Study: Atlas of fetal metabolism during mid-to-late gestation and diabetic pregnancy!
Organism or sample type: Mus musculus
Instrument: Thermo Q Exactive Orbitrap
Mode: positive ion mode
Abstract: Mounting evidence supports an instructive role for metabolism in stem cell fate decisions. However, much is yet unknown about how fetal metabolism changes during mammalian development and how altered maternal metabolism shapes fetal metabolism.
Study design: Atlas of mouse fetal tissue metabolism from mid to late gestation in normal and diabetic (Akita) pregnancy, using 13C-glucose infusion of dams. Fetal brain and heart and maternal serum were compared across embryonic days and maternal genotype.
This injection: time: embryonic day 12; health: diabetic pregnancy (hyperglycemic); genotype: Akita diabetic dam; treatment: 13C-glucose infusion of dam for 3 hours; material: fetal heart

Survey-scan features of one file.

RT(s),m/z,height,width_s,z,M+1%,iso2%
610,669.0764,3.7e4,17,1,51,72
610,238.0370,3.3e4,13,-,-,-
610,212.0777,3.2e4,81,-,-,-
610,104.0780,2.7e4,10,-,-,-
610,380.1900,2.5e4,587,-,-,-
610,315.1842,2.4e4,23,-,-,-
610,246.1327,2.2e4,135,-,-,-
610,329.0367,2.1e4,13,-,-,-
610,846.2262,1.9e4,17,-,-,-
610,519.1765,1.4e4,16,-,-,-
610,439.2092,1.3e4,17,-,-,-
610,202.1067,1.2e4,80,-,-,-
610,236.1119,1.1e4,37,-,-,-
610,306.1802,7.5e3,20,-,-,-
610,288.2521,7.4e3,64,-,-,-
610,118.0505,6.9e3,44,-,-,-
613,309.1644,1.5e5,23,1,21,8
613,212.1049,1.5e5,90,-,-,-
613,212.0621,1.4e5,64,1,7,-
613,212.1302,1.1e5,24,-,-,-
613,657.1217,8.7e4,23,1,28,-
613,213.0937,7.7e4,37,-,-,-
613,308.0806,5.3e4,13,-,-,-
613,824.2439,5.2e4,17,-,-,-
613,212.1242,4.0e4,17,-,-,-
613,613.1770,3.6e4,23,-,-,-
613,613.2086,3.1e4,13,-,-,-
613,613.1969,2.9e4,17,-,-,-
613,632.1310,1.8e4,13,-,-,-
613,679.1032,1.7e4,20,-,-,-
613,394.1441,1.5e4,13,-,-,-
613,643.1211,1.3e4,13,-,-,-
613,312.1745,1.3e4,13,-,-,-
613,200.1639,9.8e3,51,-,-,-
613,115.0946,9.4e3,89,-,-,-
613,189.1227,9.2e3,41,-,-,-
613,134.0808,9.1e3,148,-,-,-
613,171.0882,8.9e3,34,-,-,-
613,284.1326,8.5e3,40,-,-,-
613,415.2095,6.9e3,148,-,-,-
613,214.1253,6.8e3,20,-,-,-
613,76.0397,6.1e3,33,-,-,-
616,273.1468,1.4e5,23,1,12,-
616,104.1349,1.3e5,20,-,-,-
616,104.0941,9.4e4,20,-,-,-
616,277.1019,8.3e4,13,-,-,-
616,212.1754,7.7e4,30,-,-,-
616,134.9662,6.1e4,16,-,-,-
616,590.0874,5.8e4,20,1,28,-
616,104.0800,5.6e4,13,-,-,-
616,195.0247,3.1e4,16,-,-,-
616,300.1908,2.1e4,26,-,-,-
616,444.0300,2.1e4,16,-,-,-
616,673.0876,2.1e4,20,-,-,-
616,104.0914,2.0e4,20,-,-,-
616,252.0283,1.5e4,13,-,-,-
616,191.0656,1.5e4,33,-,-,-
616,556.1357,1.4e4,13,-,-,-
616,113.0597,8.6e3,44,-,-,-
620,733.1057,6.0e4,20,1,30,20
620,301.1511,5.9e4,16,-,-,-
620,612.1252,4.4e4,16,-,-,-
620,104.1167,4.1e4,27,-,-,-
620,212.1171,3.1e4,55,-,-,-
620,212.0539,2.9e4,37,-,-,-
620,173.1280,2.6e4,20,-,-,-
620,156.9480,2.3e4,20,-,-,-
620,204.1468,2.1e4,20,-,-,-
620,755.0894,2.0e4,26,-,-,-
620,211.0023,1.9e4,16,-,-,-
620,217.0060,1.6e4,20,-,-,-
620,749.0763,1.5e4,23,-,-,-
620,285.0682,1.3e4,13,-,-,-
620,346.0533,1.2e4,20,-,-,-
620,232.9839,1.1e4,23,-,-,-
620,104.0825,9.1e3,144,-,-,-
620,354.2834,7.8e3,263,-,-,-
623,104.1107,2.0e5,24,-,-,-
623,104.0783,1.9e5,17,1,5,-
623,104.1099,1.8e5,23,-,-,-
623,104.1350,1.2e5,20,1,8,-
623,711.1240,1.0e5,16,1,28,19
623,263.0863,8.0e4,20,-,-,-
623,104.1219,6.8e4,17,-,-,-
623,104.0995,5.3e4,27,-,-,-
623,206.1514,4.4e4,13,-,-,-
623,103.0868,9.1e3,188,-,-,-
623,460.1001,9.0e3,38,-,-,-
626,105.1041,8.2e4,24,-,-,-
626,249.0706,3.2e4,17,-,-,-
626,248.0754,3.1e4,17,-,-,-
626,148.0963,2.1e4,40,-,-,-
626,397.1007,8.3e3,17,-,-,-
629,262.8868,4.8e4,17,-,-,-
629,104.1013,4.0e4,23,-,-,-
629,257.9313,3.7e4,17,-,-,-
629,252.9760,2.5e4,14,-,-,-
629,260.0003,2.1e4,27,-,-,-
629,158.9120,1.7e4,27,-,-,-
629,133.0274,1.6e4,14,-,-,-
629,104.1916,1.4e4,13,-,-,-
629,218.9741,1.2e4,21,-,-,-
629,202.9966,1.0e4,21,-,-,-
629,176.9610,7.6e3,24,-,-,-
629,144.9339,6.7e3,14,-,-,-
629,213.0632,5.7e3,63,-,-,-
633,104.0961,1.6e5,34,1,5,-
633,104.1355,1.5e5,21,1,6,-
633,142.9381,1.4e5,24,-,-,-
633,104.1033,1.4e5,30,-,-,-
633,104.1198,1.1e5,17,1,13,29
633,354.0247,3.2e4,24,-,-,-
633,183.9646,2.6e4,27,-,-,-
633,616.1745,2.4e4,90,-,-,-
633,244.0226,1.9e4,24,-,-,-
633,274.0310,1.5e4,14,-,-,-
636,117.1021,5.9e4,27,-,-,-
636,164.9200,4.6e4,31,-,-,-
636,224.9779,1.7e4,24,-,-,-
636,240.9560,1.2e4,21,-,-,-
636,223.9441,1.1e4,24,-,-,-
636,204.9122,1.0e4,18,-,-,-
636,110.0599,6.3e3,45,-,-,-
636,627.1989,5.9e3,14,-,-,-
640,212.1249,3.4e4,17,-,-,-
640,262.8960,1.1e4,27,-,-,-
640,239.9215,1.0e4,18,-,-,-
640,94.0654,5.0e3,21,-,-,-
640,163.0748,4.4e3,21,-,-,-
643,160.1076,4.6e4,35,-,-,-
643,265.1108,2.6e4,28,-,-,-
643,205.1290,1.8e4,21,-,-,-
643,256.2010,1.7e4,28,-,-,-
643,444.0297,1.6e4,21,-,-,-
643,502.0002,1.1e4,32,-,-,-
643,157.0735,7.6e3,24,-,-,-
643,161.0916,5.5e3,35,-,-,-
643,187.1323,5.5e3,24,-,-,-
643,144.1127,5.1e3,32,-,-,-
647,606.0822,3.3e4,18,1,40,33
647,332.0522,1.5e4,121,-,-,-
647,612.1022,1.1e4,18,-,-,-
647,609.0914,9.7e3,14,-,-,-
647,385.0661,7.9e3,14,-,-,-
647,264.0705,6.9e3,14,-,-,-
647,170.1283,6.3e3,127,-,-,-
650,261.1200,3.4e4,108,-,-,-
650,399.1429,3.1e4,80,1,20,-
650,445.1633,2.0e4,73,-,-,-
650,368.0395,1.8e4,21,-,-,-
650,390.0213,9.3e3,21,-,-,-
650,226.1792,6.3e3,80,-,-,-
650,178.0581,6.3e3,42,-,-,-
650,208.1540,6.3e3,46,-,-,-
650,205.1177,5.2e3,35,-,-,-
654,250.0500,1.7e5,84,1,7,8
654,298.1861,9.5e4,28,1,14,-
654,193.0942,7.8e4,101,1,9,-
654,209.0683,4.8e4,94,-,-,-
654,212.1784,3.7e4,39,-,-,-
654,239.9314,1.3e4,97,-,-,-
654,234.0889,5.4e3,35,-,-,-
657,220.9243,1.5e4,94,-,-,-
657,180.9035,8.4e3,91,-,-,-
657,240.9242,8.3e3,53,-,-,-
657,234.0374,5.0e3,25,-,-,-
661,223.9535,1.5e4,97,-,-,-
661,186.9113,1.1e4,87,-,-,-
661,222.9202,1.0e4,91,-,-,-
661,126.0524,8.8e3,94,-,-,-
661,183.9742,7.6e3,91,-,-,-
661,190.1562,7.1e3,14,-,-,-
661,257.2661,6.0e3,45,-,-,-
664,142.9477,8.9e4,101,-,-,-
664,128.9533,8.0e4,104,-,-,-
664,164.9295,5.3e4,94,-,-,-
664,212.1313,4.5e4,56,-,-,-
664,202.9210,3.2e4,97,-,-,-
664,354.0344,2.0e4,97,-,-,-
664,290.0335,1.9e4,101,-,-,-
664,328.0737,1.7e4,14,-,-,-
664,175.1437,1.2e4,21,-,-,-
664,242.9985,1.1e4,101,-,-,-
664,402.2248,1.1e4,21,-,-,-
664,268.8924,1.1e4,90,-,-,-
664,215.0756,1.0e4,101,-,-,-
664,202.0679,9.8e3,97,-,-,-
664,185.9898,8.9e3,66,-,-,-
664,262.9060,8.8e3,80,-,-,-
664,376.0162,7.3e3,80,-,-,-
664,146.1171,7.2e3,38,-,-,-
664,284.2847,7.0e3,70,-,-,-
664,238.8975,6.8e3,73,-,-,-
664,404.2049,6.4e3,39,-,-,-
664,369.9993,5.7e3,46,-,-,-
664,227.1996,5.6e3,35,-,-,-
664,181.1218,5.6e3,38,-,-,-
664,226.9035,5.6e3,28,-,-,-
664,242.9064,5.3e3,46,-,-,-
664,221.0733,5.2e3,35,-,-,-
664,204.9222,5.1e3,32,-,-,-
668,306.0741,4.9e4,21,-,-,-
668,306.0919,3.2e4,21,-,-,-
668,203.9552,2.5e4,101,-,-,-
668,328.0562,1.9e4,14,-,-,-
668,171.0526,1.3e4,39,-,-,-
668,213.1205,1.2e4,46,-,-,-
668,133.0915,1.2e4,21,-,-,-
668,133.0555,1.1e4,24,-,-,-
668,141.1018,9.4e3,28,-,-,-
668,152.0913,8.4e3,31,-,-,-
668,177.0859,5.7e3,35,-,-,-
668,149.0593,4.7e3,42,-,-,-
671,146.1647,1.7e5,614,-,-,-
671,155.0786,7.0e4,25,-,-,-
671,344.1835,4.9e4,25,-,-,-
671,256.0580,4.3e4,104,-,-,-
671,177.0604,3.1e4,21,-,-,-
671,144.9270,3.1e4,101,-,-,-
671,217.0526,9.9e3,21,-,-,-
671,340.0275,7.2e3,84,-,-,-
671,140.0208,6.6e3,46,-,-,-
671,166.1433,6.5e3,101,-,-,-
671,81.0174,4.9e3,35,-,-,-
671,296.9168,4.8e3,24,-,-,-
671,169.0966,4.5e3,31,-,-,-
675,115.0866,1.7e5,28,1,8,-
675,163.1072,3.0e4,28,-,-,-
675,424.1002,2.8e4,17,-,-,-
675,217.9492,2.1e4,101,-,-,-
675,136.1068,1.9e4,28,-,-,-
675,133.1378,1.5e4,21,-,-,-
675,134.0940,1.4e4,28,-,-,-
675,134.1172,1.0e4,49,-,-,-
675,70.0656,8.7e3,21,-,-,-
675,260.0097,8.5e3,101,-,-,-
675,157.0854,8.4e3,459,-,-,-
675,195.0585,8.1e3,21,-,-,-
675,144.1379,6.4e3,98,-,-,-
675,118.1204,5.7e3,46,-,-,-
675,137.1321,5.6e3,38,-,-,-
678,296.0502,1.3e4,94,-,-,-
678,158.9215,1.0e4,94,-,-,-
678,340.0398,8.4e3,83,-,-,-
678,304.9355,6.9e3,35,-,-,-
678,239.1481,6.5e3,93,-,-,-
678,171.0876,6.5e3,56,-,-,-
682,226.9356,1.1e4,91,-,-,-
685,166.9745,1.5e4,97,-,-,-
685,218.8947,7.6e3,87,-,-,-
685,106.9716,7.0e3,98,-,-,-
685,246.2420,5.6e3,35,-,-,-
685,113.0597,5.2e3,35,-,-,-
689,100.1122,2.1e5,45,1,8,-
689,203.0059,2.0e4,108,-,-,-
689,147.1681,1.4e4,191,-,-,-
689,405.1977,1.2e4,111,-,-,-
689,172.1690,7.2e3,118,-,-,-
689,136.0753,6.9e3,125,-,-,-
689,200.9675,6.1e3,94,-,-,-
689,91.0540,6.1e3,87,-,-,-
689,218.1015,5.9e3,87,-,-,-
689,138.0658,5.7e3,52,-,-,-
689,118.0903,5.6e3,24,-,-,-
689,272.0319,5.3e3,48,-,-,-
693,186.1232,1.3e4,174,-,-,-
693,240.1699,1.3e4,128,-,-,-
693,357.3226,9.0e3,21,-,-,-
693,234.9171,7.8e3,94,-,-,-
693,311.1983,7.8e3,28,-,-,-
693,194.0977,6.5e3,56,-,-,-
693,152.0702,6.5e3,24,-,-,-
693,316.2833,6.3e3,59,-,-,-
693,536.1630,4.9e3,38,-,-,-
693,423.2470,4.6e3,28,-,-,-
696,598.0657,1.3e5,17,1,33,24
696,212.0576,5.4e4,32,-,-,-
696,603.0221,4.8e4,17,1,35,27
696,604.0858,4.3e4,17,-,-,-
696,405.0078,3.1e4,17,-,-,-
696,212.1377,2.9e4,24,-,-,-
696,601.0755,2.8e4,17,1,40,-
696,609.0420,1.8e4,17,-,-,-
696,228.1696,1.6e4,24,-,-,-
696,422.0342,1.4e4,17,-,-,-
696,603.0819,1.1e4,14,-,-,-
696,297.2889,1.0e4,87,-,-,-
696,212.0471,9.4e3,18,-,-,-
696,300.2004,7.1e3,134,-,-,-
696,183.1487,6.3e3,17,-,-,-
696,182.1170,5.3e3,84,-,-,-
696,216.1951,4.6e3,31,-,-,-
699,174.1596,4.2e4,42,-,-,-
699,625.0042,2.2e4,17,-,-,-
699,357.2250,1.3e4,24,-,-,-
699,340.2214,1.2e4,24,-,-,-
699,250.1792,7.1e3,257,-,-,-
699,140.9711,6.9e3,52,-,-,-
699,245.1487,6.8e3,118,-,-,-
699,112.0506,5.1e3,62,-,-,-
699,183.1375,5.0e3,31,-,-,-
703,372.2146,7.1e4,21,1,17,-
703,212.0140,5.3e4,21,-,-,-
703,164.1277,3.9e4,28,-,-,-
703,162.9285,2.8e4,97,-,-,-
703,212.0741,2.6e4,31,-,-,-
703,205.0920,2.4e4,24,-,-,-
703,275.2068,1.2e4,28,-,-,-
703,162.1251,1.1e4,21,-,-,-
703,201.9723,1.1e4,104,-,-,-
703,184.9196,8.3e3,83,-,-,-
703,218.1493,8.0e3,21,-,-,-
703,297.9592,7.2e3,83,-,-,-
703,185.1532,6.6e3,45,-,-,-
703,118.0513,6.3e3,94,-,-,-
703,206.1387,5.7e3,59,-,-,-
706,183.1098,4.1e4,24,-,-,-
706,212.0187,1.6e4,28,-,-,-
706,356.0045,1.2e4,94,-,-,-
706,196.1172,7.7e3,69,-,-,-
706,161.1827,7.1e3,21,-,-,-
706,205.1178,7.0e3,31,-,-,-
706,331.0009,6.2e3,80,-,-,-
706,211.1688,6.1e3,101,-,-,-
706,150.0262,5.9e3,118,-,-,-
706,197.1529,5.8e3,118,-,-,-
706,335.1563,5.7e3,38,-,-,-
706,222.1116,5.6e3,49,-,-,-
706,234.0890,5.2e3,38,-,-,-
710,254.1602,1.8e4,38,-,-,-
710,243.1568,1.6e4,21,-,-,-
710,197.0080,8.6e3,97,-,-,-
710,179.0100,7.1e3,90,-,-,-
710,204.1591,5.7e3,41,-,-,-
710,227.1382,5.6e3,24,-,-,-
710,164.1357,4.8e3,17,-,-,-
713,168.9455,3.3e4,97,-,-,-
713,186.9435,2.8e4,94,-,-,-
713,120.9721,2.5e4,101,-,-,-
713,219.9824,1.2e4,90,-,-,-
713,207.1331,8.8e3,38,-,-,-
713,404.2051,7.0e3,42,-,-,-
713,221.0164,7.0e3,69,-,-,-
713,172.1093,5.9e3,17,-,-,-
713,166.0494,5.0e3,24,-,-,-
717,162.9065,1.8e4,41,-,-,-
717,487.2112,1.2e4,21,-,-,-
717,184.8886,1.1e4,35,-,-,-
717,304.9355,6.3e3,21,-,-,-
717,373.9930,6.2e3,24,-,-,-
717,100.0395,4.7e3,21,-,-,-
720,347.1409,4.6e4,28,1,17,-
720,273.9590,6.9e3,80,-,-,-
720,198.0068,6.4e3,80,-,-,-
720,203.9332,5.9e3,17,-,-,-
723,325.1592,1.5e5,28,1,13,-
723,369.1228,1.1e4,21,-,-,-
723,261.1908,8.8e3,27,-,-,-
727,244.9321,6.3e3,24,-,-,-
727,149.0593,5.6e3,24,-,-,-
734,137.1321,5.4e3,38,-,-,-
734,195.9822,4.6e3,28,-,-,-
737,246.2421,6.0e3,31,-,-,-
740,212.0118,6.7e4,31,-,-,-
740,147.1301,5.0e4,17,-,-,-
740,84.0808,3.4e4,20,-,-,-
740,147.1002,1.5e4,20,-,-,-
740,311.0342,1.3e4,37,-,-,-
740,146.1284,1.0e4,54,-,-,-
740,315.0375,9.6e3,33,-,-,-
740,247.0424,9.4e3,33,-,-,-
740,396.1458,8.0e3,30,-,-,-
740,278.2105,6.6e3,50,-,-,-
744,147.0935,1.1e5,13,-,-,-
744,147.1059,1.0e5,16,-,-,-
744,147.0644,1.0e5,13,-,-,-
744,212.0595,1.0e5,34,1,8,-
744,213.0937,6.8e4,66,-,-,-
744,212.1783,5.1e4,17,-,-,-
744,276.1947,4.9e4,607,-,-,-
744,147.1335,4.8e4,26,-,-,-
744,212.1245,4.0e4,13,-,-,-
744,147.1041,2.9e4,23,-,-,-
744,212.0714,2.3e4,24,-,-,-
744,147.0980,2.1e4,20,-,-,-
744,147.1237,1.7e4,30,-,-,-
744,147.1264,1.5e4,20,-,-,-
744,229.0733,1.3e4,37,-,-,-
744,230.1965,1.2e4,40,-,-,-
744,291.0227,1.2e4,37,-,-,-
744,380.1804,9.8e3,17,-,-,-
744,216.1225,8.7e3,421,-,-,-
744,260.1709,8.2e3,20,-,-,-
744,169.0706,6.9e3,20,-,-,-
744,104.0591,6.7e3,50,-,-,-
744,118.0516,6.6e3,61,-,-,-
747,315.1990,9.0e4,20,1,14,-
747,191.1020,7.1e4,23,-,-,-
747,337.1808,6.9e4,17,-,-,-
747,185.0681,6.7e4,23,-,-,-
